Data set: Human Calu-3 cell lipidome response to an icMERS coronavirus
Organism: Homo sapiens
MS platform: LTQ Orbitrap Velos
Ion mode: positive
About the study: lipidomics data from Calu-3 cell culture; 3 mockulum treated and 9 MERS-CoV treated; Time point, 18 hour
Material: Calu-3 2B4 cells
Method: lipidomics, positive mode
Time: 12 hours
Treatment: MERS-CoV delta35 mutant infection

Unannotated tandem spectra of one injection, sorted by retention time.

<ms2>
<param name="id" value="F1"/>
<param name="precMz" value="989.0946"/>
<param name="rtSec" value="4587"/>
<mass>689.7611 972.0601 970.9210 603.6802 687.7319 928.9080 577.5399 605.7631 903.9357 661.6043 929.7010 846.1215 689.1491 914.9142</mass>
<int>1000 886 866 544 490 398 353 346 307 227 224 222 193 176</int>
</ms2>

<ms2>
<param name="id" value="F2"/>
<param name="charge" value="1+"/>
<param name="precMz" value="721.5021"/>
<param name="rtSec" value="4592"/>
<mass>184.0727 356.3868 357.3917 185.0765 565.0115 469.7797 141.8542 553.9651 117.1594 437.7790 409.1744 606.6169 338.1878</mass>
<int>1000 399 136 98 35 35 34 33 30 28 27 27 25</int>
</ms2>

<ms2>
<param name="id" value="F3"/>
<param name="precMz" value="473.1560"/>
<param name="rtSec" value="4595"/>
<mass>195.0354 417.2173 237.0821 361.1553 103.0748 116.9674 181.0812 267.1199 209.0773 270.9266 135.8984 255.1190 191.8200</mass>
<int>1000 973 660 409 118 83 44 42 36 31 30 30 28</int>
</ms2>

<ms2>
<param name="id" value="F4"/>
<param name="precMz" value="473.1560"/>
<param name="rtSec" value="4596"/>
<mass>236.9997 417.2442 455.3625 413.2800 415.1480 194.9855 454.4817 456.4117 399.3081 388.1208 437.3259 361.2526 429.4312 416.3457</mass>
<int>1000 743 250 105 84 75 61 54 42 41 40 32 31 28</int>
</ms2>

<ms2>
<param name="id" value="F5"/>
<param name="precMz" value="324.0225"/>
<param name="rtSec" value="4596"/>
<mass>264.9862 264.0024 222.9758 238.9993</mass>
<int>1000 443 221 22</int>
</ms2>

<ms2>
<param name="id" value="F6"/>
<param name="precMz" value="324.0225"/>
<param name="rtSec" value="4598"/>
<mass>306.2977 305.3383 265.0624 264.1110 307.2513 266.1278 267.1921 282.2904 295.3061 288.2750 261.2159 236.2691 278.2101 179.1855</mass>
<int>1000 574 497 492 340 153 109 109 99 94 87 78 71 67</int>
</ms2>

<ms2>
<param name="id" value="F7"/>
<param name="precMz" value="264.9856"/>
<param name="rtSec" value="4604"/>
<mass>222.9759 264.9858 223.9775 221.9919 247.2410 224.9780 247.9713 241.9870 251.9823 97.1006 95.0849 135.1163 109.1008 163.1477</mass>
<int>1000 773 308 157 90 53 50 38 33 29 26 25 25 22</int>
</ms2>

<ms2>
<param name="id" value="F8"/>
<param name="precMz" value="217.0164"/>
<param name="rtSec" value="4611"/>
<mass>157.0611 199.1056 173.0293 155.0036 147.0914 115.0506 175.0751 174.0424 200.1975 159.0910 176.0501 123.1411 189.1549 125.0255</mass>
<int>1000 379 295 156 90 82 61 51 44 41 37 35 33 30</int>
</ms2>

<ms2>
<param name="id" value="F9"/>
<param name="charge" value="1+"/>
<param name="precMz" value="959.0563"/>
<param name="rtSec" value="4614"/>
<mass>942.0419 940.9810 900.9097 898.9335 796.6743 899.7489 924.0690 659.7359 576.5277 873.6013 914.2408 874.8524 795.7023 687.7274</mass>
<int>1000 784 631 248 215 192 185 170 138 137 122 117 102 98</int>
</ms2>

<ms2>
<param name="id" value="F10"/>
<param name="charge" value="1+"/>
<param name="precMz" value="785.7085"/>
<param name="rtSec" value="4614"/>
<mass>184.0728 785.7179 417.3693 369.3486 146.9807 185.0767 602.5246 95.0844 660.7549 161.1325 425.8981 543.2346 357.3279 241.0890</mass>
<int>1000 492 467 137 100 82 63 57 56 48 48 47 46 44</int>
</ms2>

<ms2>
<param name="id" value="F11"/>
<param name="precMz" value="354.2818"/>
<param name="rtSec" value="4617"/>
<mass>103.0147 175.0507 337.2489 336.2531 294.2679 319.1863 308.2059 266.2071 296.1892 312.2853 295.1695 297.1890 310.3521</mass>
<int>1000 568 323 273 49 43 38 34 33 25 22 21 21</int>
</ms2>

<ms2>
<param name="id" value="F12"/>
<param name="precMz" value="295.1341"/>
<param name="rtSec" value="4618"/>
<mass>277.1643 237.0982 278.1856 235.0229 179.0396 123.0481 253.1609 259.1671 276.1985 267.1870 207.1594 221.1323 236.1146 251.0847</mass>
<int>1000 358 186 153 110 104 99 87 85 72 66 64 57 55</int>
</ms2>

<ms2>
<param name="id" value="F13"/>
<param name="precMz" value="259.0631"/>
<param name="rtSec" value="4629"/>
<mass>241.2284 217.0262 242.1672 199.1475 156.9634 215.2571 240.2466 231.1316 203.1898 159.0969 177.0281 213.2135 171.0099 189.1754</mass>
<int>1000 994 344 282 238 166 165 143 140 138 122 119 118 112</int>
</ms2>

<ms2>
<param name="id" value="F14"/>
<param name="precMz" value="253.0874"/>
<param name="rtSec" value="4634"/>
<mass>210.9877 235.1255 192.9370 196.1890 195.0095 236.1793 168.9562 217.1386 210.2395 138.0419 178.1150 197.0701 207.2029 165.1689</mass>
<int>1000 726 528 275 157 154 125 106 78 64 58 49 48 47</int>
</ms2>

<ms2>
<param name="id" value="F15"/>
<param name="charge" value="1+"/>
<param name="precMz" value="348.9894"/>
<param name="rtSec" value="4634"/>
<mass>109.1008 264.7794 331.2609 289.1363 288.9795 211.8397 95.0848 251.1957 340.1146</mass>
<int>1000 911 865 669 658 652 641 492 489</int>
</ms2>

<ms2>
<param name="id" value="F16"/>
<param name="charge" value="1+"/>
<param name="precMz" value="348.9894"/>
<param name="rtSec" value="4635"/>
<mass>331.2711 289.2002 291.1627 307.2433 332.3413 330.3783 261.2120 305.2368 313.3117 287.3248 303.3047 233.2292 277.2591 195.2139</mass>
<int>1000 352 300 198 190 135 128 126 118 102 101 90 82 79</int>
</ms2>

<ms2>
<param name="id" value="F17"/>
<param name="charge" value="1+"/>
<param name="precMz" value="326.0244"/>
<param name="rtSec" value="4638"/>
<mass>266.0119 308.1978 307.3308 267.0150 309.2872 251.2247 265.0751 268.1666 284.1996 241.0679 283.1978 193.1715 290.6897 263.1349</mass>
<int>1000 629 449 348 182 117 101 98 90 65 62 53 52 50</int>
</ms2>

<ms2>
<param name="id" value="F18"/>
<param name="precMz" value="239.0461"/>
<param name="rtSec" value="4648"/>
<mass>196.0390 179.0265 197.0402 116.9675 138.0001 195.0356 180.9944 161.9998 117.9709 182.1533 222.1848 196.1687 221.2011 180.0102</mass>
<int>1000 721 631 471 461 419 315 229 193 132 62 43 40 36</int>
</ms2>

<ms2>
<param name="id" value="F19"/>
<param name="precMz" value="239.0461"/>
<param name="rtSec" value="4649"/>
<mass>178.9532 195.9909 221.1139 196.9760 194.9818 222.1412 182.0855 133.0820 180.8893 220.1735 178.1950 193.0711 164.0835 138.0432</mass>
<int>1000 738 542 390 330 132 118 86 56 48 47 43 40 39</int>
</ms2>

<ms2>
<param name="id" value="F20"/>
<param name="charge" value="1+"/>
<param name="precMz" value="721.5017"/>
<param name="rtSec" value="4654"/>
<mass>184.0725 185.0760 400.9955 101.1002 355.4314 165.0199 530.6115 500.0987 457.7791 629.1049 684.0609 247.9861 196.9890 441.4066</mass>
<int>1000 75 67 41 41 39 39 38 38 33 32 32 32 32</int>
</ms2>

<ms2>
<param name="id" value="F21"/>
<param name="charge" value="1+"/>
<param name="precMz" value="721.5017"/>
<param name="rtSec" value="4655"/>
<mass>703.7023 661.4299 184.0631 663.3322 704.6836 636.3602 637.4120 659.7227 702.8380 633.7469 658.8974 677.5203 685.4213 519.5606</mass>
<int>1000 674 417 377 316 290 237 212 183 178 168 160 158 156</int>
</ms2>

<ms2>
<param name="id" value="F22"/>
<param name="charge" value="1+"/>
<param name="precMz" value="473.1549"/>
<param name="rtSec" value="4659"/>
<mass>195.0354 417.2173 361.1554 237.0818 116.9675 103.0745 305.0948 296.9415 195.0991 109.1005 181.0824 229.7348 351.1742 123.0432</mass>
<int>1000 568 472 280 166 96 80 63 48 48 41 37 32 31</int>
</ms2>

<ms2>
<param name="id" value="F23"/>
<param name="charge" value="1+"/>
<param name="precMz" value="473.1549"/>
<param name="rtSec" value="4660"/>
<mass>237.0802 417.3295 455.4413 413.2622 415.2761 456.4151 195.0235 388.1919 454.4469 385.3598 209.0950 443.2899 391.2038 389.0965</mass>
<int>1000 666 264 130 88 85 62 60 55 45 35 34 33 32</int>
</ms2>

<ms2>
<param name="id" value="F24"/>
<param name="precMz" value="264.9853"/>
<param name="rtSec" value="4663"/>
<mass>222.9758 264.9858 223.9774 221.9918 247.2410 247.9713 224.9781 207.0022 97.1006</mass>
<int>1000 756 247 106 70 36 31 25 23</int>
</ms2>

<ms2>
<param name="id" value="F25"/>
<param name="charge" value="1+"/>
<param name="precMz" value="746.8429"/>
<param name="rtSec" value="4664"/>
<mass>746.8443 184.0727 703.4630</mass>
<int>1000 122 5</int>
</ms2>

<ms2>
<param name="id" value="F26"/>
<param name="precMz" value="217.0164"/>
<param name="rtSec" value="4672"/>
<mass>156.9736 199.0779 173.0674 155.1212 59.0091 157.8998 175.0346 198.2057 114.0527 188.9847 200.0470 115.0383 182.1424 147.1258</mass>
<int>1000 445 385 304 198 143 78 67 56 56 49 48 39 35</int>
</ms2>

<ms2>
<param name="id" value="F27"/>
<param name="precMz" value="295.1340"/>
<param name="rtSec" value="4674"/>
<mass>277.1466 235.0993 237.0401 178.9626 259.1775 278.1855 253.1301 233.1344 221.1135 122.9975 267.2785 276.2319 191.0673 234.2465</mass>
<int>1000 300 261 222 167 131 111 86 85 77 76 66 64 61</int>
</ms2>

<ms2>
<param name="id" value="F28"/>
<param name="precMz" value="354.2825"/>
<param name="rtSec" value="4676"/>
<mass>103.0102 175.0639 337.3015 336.3286 294.1177 296.2140 269.1191 295.0732 318.3071 270.1079</mass>
<int>1000 578 345 275 61 43 41 41 29 20</int>
</ms2>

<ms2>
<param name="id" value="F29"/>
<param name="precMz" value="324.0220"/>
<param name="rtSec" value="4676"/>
<mass>264.9862 222.9758 264.0023 238.9984 179.0259 138.0001</mass>
<int>1000 414 390 30 28 20</int>
</ms2>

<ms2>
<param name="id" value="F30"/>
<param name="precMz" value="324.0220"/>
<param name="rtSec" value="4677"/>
<mass>306.3099 265.0036 264.0918 305.3028 307.2904 266.1454 238.9610 179.0277 180.0547 263.2622 282.2365 267.1522 236.2817 122.9873</mass>
<int>1000 680 661 530 374 276 210 187 175 175 139 123 90 88</int>
</ms2>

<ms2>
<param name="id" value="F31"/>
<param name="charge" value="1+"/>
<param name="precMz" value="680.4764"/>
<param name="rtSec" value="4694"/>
<mass>662.6213 663.4657 620.3375 623.2574 622.3419 624.5033 621.2058 595.2178 644.5194 645.4588 596.1385 661.9811 606.5267 535.4605</mass>
<int>1000 761 440 383 325 315 251 209 152 144 133 112 91 89</int>
</ms2>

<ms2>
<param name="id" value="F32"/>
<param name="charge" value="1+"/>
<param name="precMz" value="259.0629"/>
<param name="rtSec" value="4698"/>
<mass>216.9824 241.1737 199.0804 156.9867 177.0382 223.1873 240.2154 203.0648 242.1244 231.1797 216.0844 213.0372 163.0796 201.1136</mass>
<int>1000 584 428 320 169 151 142 137 130 125 117 104 102 92</int>
</ms2>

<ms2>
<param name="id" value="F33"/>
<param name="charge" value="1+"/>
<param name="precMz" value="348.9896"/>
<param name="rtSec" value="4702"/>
<mass>331.2286 289.0933 330.4062 291.0598 332.2354 267.0046 305.1986 261.1788 179.1115 303.1635 235.0724 233.1750 187.0188 237.0573</mass>
<int>1000 315 212 174 168 163 119 109 108 97 79 72 69 64</int>
</ms2>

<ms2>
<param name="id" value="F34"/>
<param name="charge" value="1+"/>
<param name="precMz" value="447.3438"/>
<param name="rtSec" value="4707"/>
<mass>289.0773 141.0490 307.1749 85.0551 99.0298 149.0040 429.3902 83.0189 387.2062 389.3016 430.3425</mass>
<int>1000 863 401 245 208 87 58 24 23 21 21</int>
</ms2>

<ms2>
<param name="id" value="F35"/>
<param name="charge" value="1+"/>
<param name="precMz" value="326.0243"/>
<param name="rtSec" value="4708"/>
<mass>266.9883 266.0050 224.9781 223.9774 222.9933 265.0038 248.9725</mass>
<int>1000 431 344 71 39 20 20</int>
</ms2>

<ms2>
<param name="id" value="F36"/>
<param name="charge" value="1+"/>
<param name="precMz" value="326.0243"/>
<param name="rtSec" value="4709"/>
<mass>265.9798 308.2106 267.0035 307.3027 309.2584 264.9957 268.1022 290.2564 238.1559 284.1880 280.2709 264.2470 291.2489 263.2390</mass>
<int>1000 376 298 233 177 112 107 67 65 62 52 51 44 39</int>
</ms2>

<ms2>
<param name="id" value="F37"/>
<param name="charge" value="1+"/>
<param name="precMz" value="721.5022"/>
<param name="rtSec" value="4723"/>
<mass>184.0728 185.0770 400.9990 316.9022 207.9622 462.2640 349.6775 189.7805 168.7993 286.2137 138.8449 173.8450 193.8649 348.2981</mass>
<int>1000 117 104 69 54 46 42 41 40 39 38 38 37 36</int>
</ms2>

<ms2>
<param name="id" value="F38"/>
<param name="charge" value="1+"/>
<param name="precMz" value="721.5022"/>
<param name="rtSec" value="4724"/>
<mass>703.7033 661.3976 663.3687 703.0460 704.5750 685.3753 184.0644 647.4181 662.2663 637.3678 639.1689 597.6656 636.4506 664.1569</mass>
<int>1000 641 578 481 429 251 250 206 197 195 194 186 170 136</int>
</ms2>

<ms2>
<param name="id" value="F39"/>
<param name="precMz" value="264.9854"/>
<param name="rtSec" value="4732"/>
<mass>222.9759 264.9860 223.9775 221.9921 247.2413 247.9714 109.1008 224.9783</mass>
<int>1000 781 209 101 64 31 21 21</int>
</ms2>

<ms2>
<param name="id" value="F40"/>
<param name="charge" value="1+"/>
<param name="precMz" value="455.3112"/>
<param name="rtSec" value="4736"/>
<mass>437.3158 395.1848 397.2372 371.1398 438.4639 373.0251 315.3317 367.3471 370.1114 419.3592 325.1720 329.2278 413.2311 381.3158</mass>
<int>1000 498 303 270 261 202 176 170 162 150 148 132 130 129</int>
</ms2>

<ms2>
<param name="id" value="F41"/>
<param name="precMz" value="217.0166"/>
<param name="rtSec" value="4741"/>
<mass>157.0396 199.1299 155.0385 173.0587 59.0759 158.0172 175.1169 135.0074 128.9915 198.1836 146.9995 155.9569 159.0611 189.1844</mass>
<int>1000 357 295 258 160 80 66 55 51 51 44 39 36 30</int>
</ms2>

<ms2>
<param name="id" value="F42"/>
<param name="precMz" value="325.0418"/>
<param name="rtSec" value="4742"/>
<mass>265.0182 307.2589 266.0150 267.1128 306.2716 181.0507 237.1610 264.2305 289.2589 308.2460 251.1655 283.2470 193.1016 279.3416</mass>
<int>1000 844 271 225 172 110 100 96 89 84 83 79 79 70</int>
</ms2>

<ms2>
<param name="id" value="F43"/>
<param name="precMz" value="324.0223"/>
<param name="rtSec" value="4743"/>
<mass>306.2826 264.1488 305.2421 265.0736 307.2339 266.1628 263.2682 179.1040 282.2386 180.0856 281.1855 288.2777 153.1340 239.0427</mass>
<int>1000 984 868 648 350 333 217 213 200 184 146 119 111 107</int>
</ms2>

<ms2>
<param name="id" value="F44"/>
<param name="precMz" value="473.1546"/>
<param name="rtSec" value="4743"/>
<mass>417.2173 195.0356 237.0823 361.1557 116.9675 103.0745 104.9917 296.9413 209.0755 123.0421 267.1182 135.1147 137.0646 323.0309</mass>
<int>1000 972 546 318 100 92 76 69 53 45 44 42 40 40</int>
</ms2>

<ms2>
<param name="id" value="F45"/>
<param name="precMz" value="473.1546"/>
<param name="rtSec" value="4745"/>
<mass>237.0333 417.2684 455.3672 413.1432 415.1807 194.9457 454.3881 416.6552 456.3458 385.3226 389.1519 287.1705 388.1962 429.4565</mass>
<int>1000 619 279 142 97 95 81 64 53 45 40 36 34 33</int>
</ms2>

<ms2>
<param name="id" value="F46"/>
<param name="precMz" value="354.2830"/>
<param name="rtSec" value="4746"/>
<mass>102.9888 175.0392 337.2418 336.2866 296.0918 295.1241 294.1892 319.2796 267.1261 313.0219 312.2365 308.3214 222.1033</mass>
<int>1000 501 333 250 63 60 44 38 28 28 26 26 22</int>
</ms2>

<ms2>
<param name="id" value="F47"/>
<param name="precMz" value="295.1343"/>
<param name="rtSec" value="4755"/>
<mass>277.1774 235.1942 237.1822 178.9825 259.1402 278.2237 207.1448 221.1451 123.0578 253.1487 157.0835 149.0696 183.1723 239.1883</mass>
<int>1000 337 210 185 104 104 102 78 70 69 55 54 49 48</int>
</ms2>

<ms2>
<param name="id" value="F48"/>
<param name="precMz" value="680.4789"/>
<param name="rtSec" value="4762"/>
<mass>662.6039 663.4996 620.5780 624.3851 595.1649 621.5931 622.6677 661.9156 645.1180 623.4731 596.1620 618.4713 619.6232 517.7513</mass>
<int>1000 624 570 536 519 430 409 342 212 210 206 196 156 156</int>
</ms2>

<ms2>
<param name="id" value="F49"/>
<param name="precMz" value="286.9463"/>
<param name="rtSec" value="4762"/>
<mass>104.9918 177.0669 204.8591 222.8718 160.9760 208.0318 218.0250 224.9634 155.0680 114.9525 205.9669 165.9716</mass>
<int>1000 250 43 36 31 30 29 29 27 23 23 21</int>
</ms2>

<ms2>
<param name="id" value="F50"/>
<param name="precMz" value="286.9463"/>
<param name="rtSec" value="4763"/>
<mass>104.9592 269.1575 226.9109 229.0112 268.1561 177.0538 270.3271 154.8730 244.2807 231.1632 205.0267 228.0515 245.1902 223.2810</mass>
<int>1000 441 304 248 221 139 121 100 98 94 93 92 91 90</int>
</ms2>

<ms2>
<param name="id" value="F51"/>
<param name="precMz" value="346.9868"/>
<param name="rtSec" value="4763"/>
<mass>104.9918 286.9805 121.1007 184.9857 329.1699 223.9715 199.0831 287.0602 96.1299 232.1841</mass>
<int>1000 470 319 308 285 248 232 217 204 203</int>
</ms2>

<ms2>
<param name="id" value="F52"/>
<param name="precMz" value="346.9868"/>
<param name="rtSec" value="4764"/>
<mass>329.2908 289.0181 328.3358 287.0628 303.3647 305.0593 286.1227 264.9553 330.2411 301.2442 137.1595 262.0939 288.1657 135.0842</mass>
<int>1000 317 303 218 198 172 159 152 143 132 119 110 106 94</int>
</ms2>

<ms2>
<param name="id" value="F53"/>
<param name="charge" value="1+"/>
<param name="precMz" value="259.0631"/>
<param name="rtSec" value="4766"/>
<mass>217.0033 241.1542 156.9436 199.1521 242.1419 215.1929 240.1593 131.0844 216.0677 198.2032 213.0796 231.2169 200.9978 203.2068</mass>
<int>1000 893 364 343 230 158 120 110 96 82 80 76 75 74</int>
</ms2>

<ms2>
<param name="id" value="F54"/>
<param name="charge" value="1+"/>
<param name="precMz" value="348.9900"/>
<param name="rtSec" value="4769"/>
<mass>288.9805 184.9863 95.0850 104.9916 207.9598 331.2430 179.0259 246.9645 330.2035 137.9998 105.9768 288.1581 157.1541 331.2825</mass>
<int>1000 633 604 418 401 400 367 350 347 342 335 306 267 259</int>
</ms2>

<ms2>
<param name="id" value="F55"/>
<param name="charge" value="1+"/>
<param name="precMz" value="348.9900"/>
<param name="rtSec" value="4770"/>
<mass>331.2504 266.9615 289.2690 291.0226 330.1945 261.1485 307.1719 305.1684 306.1248 179.1231 233.1256 167.0257 340.3859 195.0585</mass>
<int>1000 217 201 190 153 150 108 105 101 82 72 71 71 67</int>
</ms2>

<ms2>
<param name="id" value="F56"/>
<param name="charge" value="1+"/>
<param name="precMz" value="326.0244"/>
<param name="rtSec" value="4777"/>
<mass>266.9855 224.9782 223.9939 267.0092 249.9732 266.0049 98.9836 267.9927 233.0355 174.9912 183.0222 133.0853 153.0696</mass>
<int>1000 546 344 237 156 144 115 65 53 31 30 26 24</int>
</ms2>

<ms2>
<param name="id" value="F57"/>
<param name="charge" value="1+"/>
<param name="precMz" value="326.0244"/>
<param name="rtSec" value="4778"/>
<mass>267.0132 250.9824 309.2416 308.2275 183.1097 245.1477 197.1590 265.7746 269.1691 136.9994 253.2188 239.1583 310.2039 291.1970</mass>
<int>1000 268 217 111 95 86 78 75 63 58 56 56 53 50</int>
</ms2>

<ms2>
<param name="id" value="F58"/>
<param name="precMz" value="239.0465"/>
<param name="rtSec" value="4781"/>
<mass>196.0389 179.0264 197.0400 195.0355 138.0000 116.9674 180.9943 161.9998 117.9708 182.1530 134.9779 222.1841 221.2009 180.0106</mass>
<int>1000 703 441 436 399 390 276 200 181 80 36 32 27 24</int>
</ms2>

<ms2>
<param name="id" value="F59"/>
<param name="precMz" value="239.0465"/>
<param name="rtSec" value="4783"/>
<mass>179.0307 196.0404 197.0268 221.1996 195.0630 182.1757 222.1375 133.1228 181.0775 164.2053 193.0237 179.8828 203.1211 124.0998</mass>
<int>1000 495 416 352 188 93 78 53 49 35 34 33 33 28</int>
</ms2>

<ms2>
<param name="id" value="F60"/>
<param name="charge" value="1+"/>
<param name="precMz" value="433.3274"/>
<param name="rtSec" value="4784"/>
<mass>98.9835 149.0227 186.9949 104.9916 210.9496 208.9526 238.9998 179.0237 363.9187 355.2112 109.1008 203.2059 261.8384 128.8375</mass>
<int>1000 466 268 210 183 155 136 45 42 41 41 40 39 35</int>
</ms2>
